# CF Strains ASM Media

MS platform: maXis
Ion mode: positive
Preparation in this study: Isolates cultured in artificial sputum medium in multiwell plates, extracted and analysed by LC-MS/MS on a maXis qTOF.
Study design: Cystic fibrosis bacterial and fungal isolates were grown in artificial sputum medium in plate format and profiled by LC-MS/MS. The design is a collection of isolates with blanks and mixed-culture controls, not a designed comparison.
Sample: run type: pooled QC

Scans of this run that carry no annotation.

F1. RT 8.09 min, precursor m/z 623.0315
125.995 / 37
167.038 / 40
247.008 / 40
264.272 / 37
349.972 / 34
351.955 / 40
394.976 / 32
413.979 / 42
415.975 / 41
456.733 / 34
457.992 / 37
477.984 / 77
478.986 / 35
540.010 / 100
558.011 / 43
578.436 / 38
620.431 / 42
623.028 / 65

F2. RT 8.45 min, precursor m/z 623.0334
111.961 / 21
224.978 / 26
264.270 / 62
290.923 / 23
312.018 / 24
333.982 / 22
346.877 / 24
353.955 / 24
370.968 / 22
455.985 / 30
459.000 / 28
476.045 / 24
477.994 / 48
540.010 / 67
541.026 / 25
558.012 / 54
621.475 / 26
623.030 / 100

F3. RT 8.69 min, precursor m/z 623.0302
133.109 / 27
150.083 / 22
224.972 / 25
247.239 / 24
264.268 / 25
323.334 / 22
373.963 / 28
393.974 / 42
411.988 / 26
437.210 / 27
456.049 / 22
477.989 / 60
490.659 / 23
540.000 / 100
558.009 / 80
559.272 / 23
620.449 / 32
623.034 / 68

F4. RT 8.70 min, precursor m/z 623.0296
103.008 / 23
124.936 / 22
155.007 / 24
168.002 / 21
199.095 / 21
214.113 / 22
252.306 / 24
264.278 / 31
351.958 / 22
352.027 / 22
359.036 / 23
394.951 / 21
395.965 / 26
476.995 / 21
540.009 / 70
541.012 / 35
619.356 / 26
623.030 / 100

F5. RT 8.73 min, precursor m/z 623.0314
168.007 / 21
248.964 / 22
264.265 / 57
289.940 / 26
331.951 / 23
394.987 / 18
396.933 / 19
415.979 / 26
455.993 / 27
476.996 / 20
478.000 / 45
478.999 / 21
479.047 / 22
540.012 / 48
558.021 / 64
620.449 / 19
621.387 / 29
623.029 / 100

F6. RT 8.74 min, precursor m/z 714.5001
95.048 / 6
95.084 / 12
120.969 / 6
123.130 / 8
127.153 / 6
168.833 / 7
229.075 / 6
238.227 / 7
265.252 / 16
282.277 / 8
308.298 / 6
313.273 / 6
416.235 / 6
552.594 / 6
575.511 / 42
576.507 / 19
577.518 / 100
578.519 / 10

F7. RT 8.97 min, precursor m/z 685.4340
87.040 / 13
184.072 / 17
198.924 / 15
256.822 / 13
264.273 / 16
282.288 / 12
325.314 / 12
358.344 / 13
385.270 / 14
402.206 / 12
411.290 / 16
415.263 / 15
422.272 / 15
536.503 / 18
652.558 / 13
683.421 / 14
683.460 / 26
685.436 / 100

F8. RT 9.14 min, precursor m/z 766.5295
87.040 / 14
109.103 / 14
125.008 / 14
133.105 / 16
164.006 / 24
184.074 / 100
239.241 / 34
242.851 / 14
354.284 / 14
385.275 / 19
577.511 / 15
605.532 / 18
623.503 / 52
625.516 / 14
627.537 / 14
628.535 / 20
763.501 / 18
763.590 / 20

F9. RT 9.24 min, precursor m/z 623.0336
165.850 / 20
206.992 / 20
222.220 / 25
229.994 / 23
264.267 / 100
282.281 / 30
291.941 / 19
333.942 / 20
386.981 / 26
393.964 / 34
415.968 / 29
429.005 / 24
477.986 / 33
540.008 / 90
586.591 / 23
620.430 / 23
621.416 / 28
623.028 / 55

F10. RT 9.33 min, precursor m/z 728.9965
117.093 / 40
165.093 / 19
175.131 / 41
184.073 / 100
186.126 / 18
233.178 / 29
303.201 / 17
386.769 / 19
476.331 / 19
589.522 / 76
590.525 / 20
591.533 / 88
592.531 / 20
668.502 / 26
685.435 / 96
686.438 / 47
687.432 / 18
728.992 / 53

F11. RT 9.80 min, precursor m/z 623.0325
243.152 / 16
245.940 / 20
252.269 / 21
264.270 / 81
265.273 / 27
268.979 / 14
283.277 / 20
329.974 / 14
333.942 / 15
373.966 / 18
415.970 / 15
456.989 / 16
477.988 / 21
540.005 / 100
541.093 / 15
558.019 / 18
620.366 / 16
623.030 / 54

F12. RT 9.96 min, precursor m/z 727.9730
87.046 / 17
145.087 / 15
164.011 / 15
175.131 / 13
184.076 / 100
200.123 / 37
229.140 / 36
589.517 / 35
589.628 / 16
590.518 / 17
591.530 / 38
628.528 / 14
683.467 / 15
685.437 / 14
686.445 / 29
725.506 / 17
725.560 / 22
727.969 / 57

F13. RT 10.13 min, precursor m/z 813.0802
117.091 / 44
130.120 / 15
157.119 / 17
166.127 / 22
175.131 / 27
184.074 / 100
186.125 / 31
215.147 / 34
233.180 / 26
244.166 / 17
264.275 / 23
291.218 / 26
616.600 / 36
617.608 / 16
634.618 / 39
751.524 / 17
796.663 / 29
810.601 / 30

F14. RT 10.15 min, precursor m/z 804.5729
116.952 / 21
117.092 / 53
157.103 / 21
175.134 / 100
176.137 / 20
184.073 / 43
186.125 / 47
213.175 / 24
233.175 / 72
244.165 / 36
270.706 / 20
291.213 / 32
292.226 / 29
349.256 / 26
407.304 / 30
547.265 / 19
661.608 / 33
801.679 / 24

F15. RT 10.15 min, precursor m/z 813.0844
117.092 / 38
175.133 / 28
176.137 / 19
184.074 / 100
186.085 / 17
186.124 / 48
215.144 / 41
233.173 / 37
616.603 / 31
617.604 / 19
634.614 / 44
635.612 / 16
796.661 / 26
797.670 / 22
809.603 / 17
810.599 / 38
810.662 / 16
810.773 / 16

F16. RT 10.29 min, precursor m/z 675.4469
82.946 / 12
87.044 / 12
117.089 / 16
157.123 / 18
203.022 / 13
206.143 / 13
215.167 / 27
291.218 / 12
417.242 / 12
429.295 / 17
460.692 / 12
535.473 / 100
536.473 / 38
537.548 / 14
577.523 / 18
578.520 / 17
673.451 / 16
675.444 / 21

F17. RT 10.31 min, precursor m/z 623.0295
81.078 / 28
168.118 / 22
252.267 / 33
264.270 / 67
265.278 / 40
282.278 / 37
285.946 / 23
331.958 / 37
339.351 / 25
393.971 / 30
395.983 / 24
540.009 / 100
576.367 / 22
605.599 / 23
606.623 / 25
621.369 / 49
621.440 / 24
623.033 / 75

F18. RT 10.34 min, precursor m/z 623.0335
60.932 / 12
117.090 / 13
264.267 / 100
265.271 / 22
282.277 / 28
287.951 / 13
353.951 / 12
354.950 / 12
475.994 / 20
477.984 / 23
520.386 / 14
538.899 / 13
540.003 / 69
540.074 / 12
559.022 / 16
620.380 / 16
620.607 / 12
621.369 / 15

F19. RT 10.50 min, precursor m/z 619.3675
97.037 / 34
264.270 / 86
265.278 / 37
269.305 / 34
321.278 / 35
352.964 / 34
393.962 / 34
394.055 / 44
413.975 / 36
415.974 / 51
540.001 / 88
540.053 / 49
558.020 / 38
559.522 / 51
560.542 / 46
617.358 / 54
617.526 / 41
619.367 / 100

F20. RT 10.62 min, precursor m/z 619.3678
99.995 / 24
222.860 / 22
264.269 / 58
290.926 / 25
330.027 / 22
358.336 / 22
395.976 / 22
411.972 / 23
455.987 / 31
475.998 / 31
476.128 / 23
540.001 / 59
558.006 / 30
561.522 / 22
573.353 / 32
607.746 / 23
617.503 / 26
619.366 / 100

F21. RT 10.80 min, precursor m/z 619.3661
165.167 / 31
236.270 / 24
249.928 / 24
261.192 / 23
264.273 / 67
282.281 / 33
373.980 / 24
394.043 / 23
456.015 / 26
475.996 / 27
540.000 / 100
558.004 / 40
560.510 / 23
573.358 / 25
574.360 / 28
611.923 / 24
616.529 / 24
619.367 / 48

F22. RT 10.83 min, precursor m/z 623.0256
146.031 / 18
166.878 / 19
184.075 / 20
242.291 / 22
247.151 / 18
252.009 / 18
264.268 / 100
265.272 / 25
283.287 / 30
284.905 / 19
311.940 / 18
393.975 / 30
415.975 / 21
540.003 / 24
607.605 / 19
619.362 / 22
620.361 / 22
623.027 / 40

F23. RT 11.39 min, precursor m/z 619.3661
251.259 / 14
262.257 / 17
264.270 / 11
268.282 / 11
280.311 / 12
282.284 / 15
331.973 / 11
350.965 / 13
354.943 / 14
405.333 / 14
455.990 / 12
480.022 / 10
535.651 / 10
539.997 / 30
552.523 / 12
574.379 / 36
616.592 / 21
619.364 / 100

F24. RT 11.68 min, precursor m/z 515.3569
191.028 / 16
195.091 / 19
251.723 / 19
262.859 / 19
281.104 / 17
284.261 / 20
291.822 / 19
318.795 / 16
336.804 / 22
356.188 / 16
362.969 / 20
363.780 / 18
387.474 / 18
401.023 / 16
410.961 / 16
485.180 / 18
513.499 / 16
515.354 / 100

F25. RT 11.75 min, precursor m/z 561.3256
82.948 / 15
139.078 / 17
163.005 / 11
183.066 / 13
252.297 / 16
280.261 / 11
334.146 / 14
422.901 / 13
439.215 / 14
451.227 / 11
457.277 / 15
515.310 / 27
542.496 / 17
558.554 / 15
559.240 / 17
559.382 / 51
559.520 / 33
561.319 / 100

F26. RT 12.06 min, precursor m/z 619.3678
135.084 / 15
143.994 / 13
252.265 / 17
262.244 / 14
269.968 / 16
276.163 / 14
280.268 / 15
296.209 / 15
348.219 / 15
386.234 / 17
404.358 / 14
415.968 / 14
434.138 / 15
461.533 / 14
478.002 / 19
540.021 / 19
617.516 / 23
619.365 / 100

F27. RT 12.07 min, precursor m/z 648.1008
157.103 / 18
176.137 / 15
206.944 / 13
233.204 / 21
263.249 / 15
264.268 / 100
265.269 / 13
273.188 / 25
273.697 / 15
282.305 / 14
283.254 / 15
313.220 / 13
368.133 / 13
380.738 / 18
507.435 / 14
627.466 / 15
633.630 / 15
645.560 / 19

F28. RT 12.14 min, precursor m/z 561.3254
157.126 / 15
158.970 / 11
281.300 / 12
310.310 / 12
327.340 / 14
358.370 / 11
405.017 / 12
457.272 / 12
481.037 / 15
515.311 / 19
516.307 / 14
542.426 / 13
546.470 / 11
558.365 / 14
558.962 / 14
559.383 / 32
559.511 / 13
561.323 / 100

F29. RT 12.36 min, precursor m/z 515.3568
212.172 / 13
216.927 / 10
242.845 / 11
256.264 / 12
257.267 / 16
264.221 / 10
270.249 / 15
283.262 / 12
325.816 / 11
336.151 / 13
383.800 / 11
404.830 / 11
426.806 / 12
469.291 / 15
469.347 / 15
470.321 / 11
484.492 / 12
515.350 / 100

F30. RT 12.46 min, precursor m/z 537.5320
182.190 / 16
218.199 / 17
226.214 / 14
254.252 / 14
256.259 / 14
264.271 / 22
265.276 / 18
281.297 / 14
282.278 / 100
283.107 / 14
283.277 / 25
299.298 / 18
330.833 / 15
340.323 / 15
421.104 / 14
434.201 / 15
494.352 / 14
534.351 / 14

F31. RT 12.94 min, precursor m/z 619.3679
90.976 / 28
158.968 / 28
237.997 / 22
264.269 / 28
265.268 / 28
269.260 / 25
317.063 / 22
336.997 / 23
392.321 / 22
423.175 / 23
477.985 / 23
541.186 / 28
615.584 / 35
616.590 / 57
617.329 / 26
617.401 / 24
617.436 / 29
619.369 / 100

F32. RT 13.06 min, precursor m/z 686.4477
82.945 / 42
158.126 / 38
159.123 / 37
175.133 / 86
206.118 / 44
261.169 / 40
394.801 / 37
405.201 / 33
422.308 / 36
459.272 / 54
480.849 / 35
518.985 / 39
617.520 / 67
618.507 / 100
619.513 / 46
664.653 / 41
674.942 / 42
684.202 / 38

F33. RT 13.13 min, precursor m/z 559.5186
87.046 / 12
158.965 / 11
184.886 / 12
193.194 / 14
198.860 / 16
201.084 / 15
218.922 / 14
226.955 / 29
267.963 / 11
284.808 / 12
311.295 / 14
331.188 / 12
376.942 / 11
515.313 / 28
516.327 / 16
556.442 / 12
557.443 / 12
559.519 / 100

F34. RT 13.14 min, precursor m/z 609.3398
200.960 / 19
208.887 / 19
233.231 / 20
234.998 / 16
261.173 / 20
269.152 / 17
282.283 / 30
284.265 / 16
299.286 / 18
310.308 / 19
321.090 / 20
355.074 / 15
451.024 / 16
451.261 / 17
532.307 / 20
589.392 / 17
607.548 / 18
609.337 / 100

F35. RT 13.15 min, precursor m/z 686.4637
87.044 / 24
90.978 / 27
117.091 / 31
164.008 / 73
203.124 / 24
203.144 / 32
205.120 / 29
216.921 / 27
218.918 / 29
244.164 / 33
294.201 / 25
545.468 / 29
549.487 / 46
616.984 / 26
617.512 / 32
618.513 / 28
643.439 / 38
686.464 / 100

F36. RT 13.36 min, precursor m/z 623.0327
125.993 / 18
239.102 / 20
269.840 / 20
308.908 / 24
308.960 / 21
354.980 / 15
373.961 / 17
392.021 / 16
400.716 / 18
415.967 / 15
444.705 / 19
455.983 / 29
475.987 / 32
477.990 / 28
540.007 / 61
558.020 / 36
617.427 / 18
623.032 / 100

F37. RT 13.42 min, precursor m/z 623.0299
164.998 / 13
288.937 / 13
289.946 / 14
312.903 / 13
331.953 / 13
332.930 / 13
391.969 / 14
413.974 / 24
455.982 / 17
456.026 / 20
476.001 / 21
477.989 / 31
540.001 / 100
541.030 / 13
544.103 / 15
558.018 / 26
559.010 / 24
623.030 / 62

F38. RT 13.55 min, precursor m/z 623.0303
115.974 / 12
164.871 / 12
183.951 / 12
227.960 / 17
393.962 / 32
411.982 / 17
413.973 / 28
414.974 / 17
415.972 / 20
449.821 / 15
455.983 / 12
457.985 / 12
475.994 / 31
477.990 / 28
540.007 / 97
541.003 / 20
558.014 / 45
623.030 / 100
